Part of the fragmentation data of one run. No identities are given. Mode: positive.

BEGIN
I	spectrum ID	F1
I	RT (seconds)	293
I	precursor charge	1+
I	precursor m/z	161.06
mass      rel_int
120.95    100
121.90    42
116.85    24
145.01    21
107.09    13
91.02     13
139.88    12
119.93    7
136.01    7
134.86    6
72.94     5
146.00    4
138.94    3
117.91    3
89.06     2
141.95    2
END

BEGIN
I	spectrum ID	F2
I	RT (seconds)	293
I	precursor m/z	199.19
mass      rel_int
157.89    100
199.10    87
180.98    16
110.98    8
96.99     8
129.19    7
107.86    7
95.93     6
83.89     6
163.14    6
98.08     5
190.15    5
121.97    5
99.97     4
81.97     4
83.06     4
93.02     4
68.81     4
107.09    3
80.96     3
111.95    3
94.98     3
114.10    3
149.18    3
70.02     3
170.77    3
169.06    2
121.18    2
END

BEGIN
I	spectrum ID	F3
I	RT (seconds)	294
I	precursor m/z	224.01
mass      rel_int
164.87    100
182.90    98
178.07    92
176.93    55
206.12    22
206.91    16
92.99     15
205.12    15
208.05    14
90.09     8
172.98    8
209.90    8
189.02    7
200.85    7
109.17    7
184.33    6
139.13    6
123.95    5
146.98    5
80.98     5
83.20     4
121.09    4
180.05    4
95.01     4
114.12    4
139.99    4
174.33    4
197.31    4
END

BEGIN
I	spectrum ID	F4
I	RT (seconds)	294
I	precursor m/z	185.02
mass      rel_int
143.94    100
167.00    82
140.94    33
168.03    26
124.92    11
127.99    8
166.47    8
149.04    7
127.00    7
139.00    7
121.08    5
140.06    5
152.91    5
128.94    5
142.74    4
142.08    4
163.99    4
97.97     4
126.10    4
111.00    3
96.98     3
94.97     3
72.23     3
156.06    3
58.92     2
END

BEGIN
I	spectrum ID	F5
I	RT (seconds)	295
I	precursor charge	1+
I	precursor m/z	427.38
mass      rel_int
269.10    100
287.06    29
128.96    22
268.53    8
381.05    6
286.22    6
221.28    6
385.88    5
267.96    4
147.09    4
409.38    3
251.21    3
301.10    3
140.96    3
292.75    3
408.76    3
315.21    2
418.38    2
END

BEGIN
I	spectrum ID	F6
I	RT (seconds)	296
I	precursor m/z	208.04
mass      rel_int
166.99    100
190.10    49
184.92    37
149.03    23
208.13    17
165.13    15
190.90    10
166.03    9
163.13    7
181.15    7
172.89    6
177.62    5
187.26    5
187.99    5
97.91     4
110.87    4
162.17    3
152.16    3
171.79    3
183.99    3
183.08    3
140.03    2
135.88    2
168.03    2
191.45    2
124.51    2
END

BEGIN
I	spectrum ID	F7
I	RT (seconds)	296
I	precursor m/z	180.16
mass      rel_int
138.96    100
162.09    64
159.53    49
137.89    38
180.07    29
153.17    22
100.12    12
162.83    12
123.86    9
134.04    9
121.11    8
109.21    7
164.90    6
81.04     6
58.63     5
152.12    4
87.86     4
134.97    4
109.83    3
141.92    3
96.08     2
END

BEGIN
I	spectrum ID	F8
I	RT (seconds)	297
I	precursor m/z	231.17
mass      rel_int
71.92     100
184.99    29
213.27    22
132.04    22
212.73    5
158.80    4
86.09     4
214.03    3
231.24    3
189.87    3
170.91    3
195.37    3
109.09    2
148.91    2
145.15    2
END

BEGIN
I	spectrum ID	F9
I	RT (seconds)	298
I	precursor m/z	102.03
mass      rel_int
81.37     100
90.23     42
73.89     11
59.93     5
84.88     3
58.88     2
83.94     2
END

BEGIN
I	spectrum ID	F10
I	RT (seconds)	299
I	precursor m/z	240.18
mass      rel_int
195.08    100
198.86    39
221.99    28
223.14    22
194.06    14
240.34    10
212.96    9
220.08    8
123.91    6
153.18    5
216.90    4
128.07    4
197.84    3
89.13     3
197.12    2
END

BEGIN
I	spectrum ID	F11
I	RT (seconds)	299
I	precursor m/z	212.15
mass      rel_int
170.81    100
193.95    61
170.02    49
195.13    44
212.14    43
184.08    26
202.86    20
94.04     15
168.73    14
185.08    12
111.01    11
124.93    9
152.13    9
154.07    8
175.81    8
177.17    7
85.85     7
87.04     7
169.24    6
96.95     6
142.12    6
167.31    5
140.84    5
134.93    5
111.91    5
100.03    5
139.86    4
155.79    4
END

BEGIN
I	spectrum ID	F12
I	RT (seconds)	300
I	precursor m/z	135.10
mass      rel_int
106.94    100
116.94    94
88.84     57
62.85     42
73.00     35
134.99    22
58.94     21
100.92    20
114.51    18
86.95     14
90.90     13
125.90    6
107.95    3
87.81     2
END

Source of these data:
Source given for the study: sea water
Mass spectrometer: TSQ Vantage (Thermo Scientific)
Method: reverse phase LC, TSQ Vantage SRM, ESI
Material: surface seawater
Setting: coastal bay, surface water
Project: MetaboLights MTBLS293 - GNPS Metabolites from surface seawater collected in Narragansett Bay
